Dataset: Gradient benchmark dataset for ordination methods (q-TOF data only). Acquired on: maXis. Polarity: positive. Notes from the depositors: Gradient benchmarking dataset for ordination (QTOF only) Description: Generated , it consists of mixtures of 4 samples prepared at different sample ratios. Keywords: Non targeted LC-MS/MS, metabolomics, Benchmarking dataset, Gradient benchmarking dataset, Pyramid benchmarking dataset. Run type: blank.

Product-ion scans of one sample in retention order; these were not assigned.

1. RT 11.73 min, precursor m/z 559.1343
strong (>30%): 559.1318
medium (5-30%): 151.0425 223.0606 225.0581 227.0444 299.0671 300.0575 301.0562 356.0736 357.0667
weak (<5%): 226.0438 286.0169

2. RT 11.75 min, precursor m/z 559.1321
strong (>30%): 559.1301
medium (5-30%): 223.0625 225.0552 287.0087 301.0653 357.0707
weak (<5%): 168.0569 224.0664 226.0423 227.0394 228.0436 229.0267 285.0122 286.0143 288.0057 299.0633 302.0678 303.0195 305.0249 356.0678 358.0649 359.0704

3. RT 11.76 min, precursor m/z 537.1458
strong (>30%): 223.0637 225.0426 285.0113 299.0608 355.0704 356.0721
medium (5-30%): 224.0603 226.0459 227.0233 227.0417 267.0024 281.0522 286.0089 287.0065 300.0626 301.0600 303.0203 304.0114 371.0988 373.0853 374.0872 375.0826

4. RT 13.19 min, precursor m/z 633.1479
strong (>30%): 633.1496
medium (5-30%): 223.0638 224.0636 300.0605 301.0593 356.0671 357.0745 358.0708
weak (<5%): 167.0523 225.0397 225.0642 227.0418 285.0116 286.0160 299.0704 361.0362 373.1027 374.1001

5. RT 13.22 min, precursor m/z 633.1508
strong (>30%): 633.1498
medium (5-30%): 357.0693
weak (<5%): 223.0627 224.0651 225.0423 227.0422 228.0369 283.0538 285.0144 286.0133 287.0085 299.0628 300.0632 301.0580 305.0231 355.0680 356.0726 358.0678 359.0635 360.0246 361.0249 374.0863

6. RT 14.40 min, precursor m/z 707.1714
strong (>30%): 707.1662
medium (5-30%): 184.0727 225.0435 299.0573 301.0696 355.0711 356.0730 357.0705 359.0343 361.0293 575.5052 595.4672 597.4878
weak (<5%): 79.0570 134.9798 226.0392 300.0644 358.0665 360.0433 453.2285 596.4787

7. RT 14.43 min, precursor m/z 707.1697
strong (>30%): 707.1669
medium (5-30%): 356.0706 357.0697
weak (<5%): 134.9801 223.0627 224.0643 225.0491 226.0461 285.0114 286.0078 287.0071 299.0602 300.0606 301.0565 355.0714 358.0682 359.0311 360.0307 361.0288 362.0276 373.0952 431.0882

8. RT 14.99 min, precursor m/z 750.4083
strong (>30%): 709.3796 710.3823 711.3812
medium (5-30%): 712.3715
weak (<5%): 105.0673 184.0757 342.2786 709.2855 710.2747 711.2948

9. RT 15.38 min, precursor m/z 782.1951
strong (>30%): 184.0739 782.1855
medium (5-30%): 223.0619 299.0574 301.0627 356.0715 357.0693 358.0798 361.0201 362.0363 374.0898
weak (<5%): 185.0758 224.0467 225.0549 285.0063 300.0769 302.0583 355.0675 359.0251 359.0554 373.0959 417.0348

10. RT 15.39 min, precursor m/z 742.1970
strong (>30%): 167.0544 239.0954 299.0614 359.0286
medium (5-30%): 149.0446 184.0728 225.0429 226.0466 240.0952 281.0484 282.0504 285.0058 300.0599 301.0626 303.0235 341.0192 344.9791 355.0685 360.0306 415.0378 416.0388 429.0943

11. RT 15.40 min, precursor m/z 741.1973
strong (>30%): 167.0548 239.0937 299.0627 359.0287
medium (5-30%): 149.0443 168.0541 221.0850 225.0436 226.0439 240.0947 281.0515 285.0073 300.0606 301.0627 341.0167 344.9769 355.0707 360.0291 361.0330 415.0371 416.0396 429.0884

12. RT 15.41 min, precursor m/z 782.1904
strong (>30%): 184.0718 782.1872
medium (5-30%): 299.0638 300.0644 355.0714 356.0721 357.0702 358.0674 361.0247 373.0998
weak (<5%): 168.0562 223.0656 224.0637 225.0579 287.0089 301.0603 359.0353 359.0674 360.0318 362.0295 372.1097 433.0878

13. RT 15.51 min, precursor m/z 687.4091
strong (>30%): 573.4864 687.4168
medium (5-30%): 81.0689 107.0859 112.9979 162.9922 190.9029 261.2151 262.2205 263.2393 313.2711 314.2776 525.2697 575.4971 576.5098 685.3842 685.4290

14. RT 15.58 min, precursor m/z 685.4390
strong (>30%): 685.4338
medium (5-30%): 169.0249 573.4886 575.5046
weak (<5%): 147.1143 195.0922 239.2451 261.2120 313.2661 335.2376 574.4938 683.5099

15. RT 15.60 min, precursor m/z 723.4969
strong (>30%): 495.2635 551.3284 607.3903 608.3915 663.4553 685.4348
medium (5-30%): 148.9982 439.2078 496.2667 551.2579 552.3318 595.4769 664.4544 686.4384 721.4922
weak (<5%): 307.1157 369.7855 440.2097 497.2752 553.3231 609.4114 647.4285

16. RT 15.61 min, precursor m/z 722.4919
strong (>30%): 495.2671 496.2721 551.3296 607.3885 663.4504 685.4341
medium (5-30%): 148.9978 439.2014 440.2083 552.3342 553.3364 595.4608 608.3935 609.3904 664.4510
weak (<5%): 383.1594 496.2148 497.2802 665.4429

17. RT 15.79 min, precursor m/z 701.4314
strong (>30%): 701.4300
medium (5-30%): 169.0154 225.0393 261.2168 573.4935 574.4867 575.5070 683.5507

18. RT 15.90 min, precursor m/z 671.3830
strong (>30%): 671.3815
medium (5-30%): 671.3008

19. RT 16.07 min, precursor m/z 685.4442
strong (>30%): 685.4344
medium (5-30%): 109.1019 119.0829 120.0862 133.1056 134.9805 261.2283 291.1587 313.2761 353.1501 573.4869 574.4824 575.4967
weak (<5%): 576.5054

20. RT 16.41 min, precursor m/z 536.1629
strong (>30%): 167.0558 282.2772 299.0594
medium (5-30%): 149.0478 223.0623 225.0277 239.0919 240.1012 280.8761 281.0542 281.2908 283.2839 299.3054 300.0634 301.0629 344.9767 345.9824 346.9760 359.0253 381.8039 415.0357 533.3689

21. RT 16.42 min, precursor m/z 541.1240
strong (>30%): 541.1185
medium (5-30%): 223.1333 226.0418 256.2638 282.2755 283.0512 283.2756 284.2940 299.0642 300.0612 300.2949 301.0506 311.2941 344.9780 346.9724
weak (<5%): 149.0561 190.9884 223.0658 239.0908 281.0532 335.2189 413.9962

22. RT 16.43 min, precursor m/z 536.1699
strong (>30%): 167.0552 282.2802 299.0647
medium (5-30%): 149.0461 168.0532 225.0422 239.0918 281.0477 281.2935 282.0604 283.0244 283.2938 299.3094 300.0571 301.0632 344.9770 345.9770 346.9760 381.7976 415.0369 416.0432 426.8126

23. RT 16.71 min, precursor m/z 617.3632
strong (>30%): 219.1732 259.1708 333.9499 336.1185 455.9924 457.9804 477.9868 540.0063 558.0103 615.5800
medium (5-30%): 115.9629 120.9975 192.9779 203.1427 206.9709 268.9981 287.9429 337.1189 353.9521 413.9740 415.9749
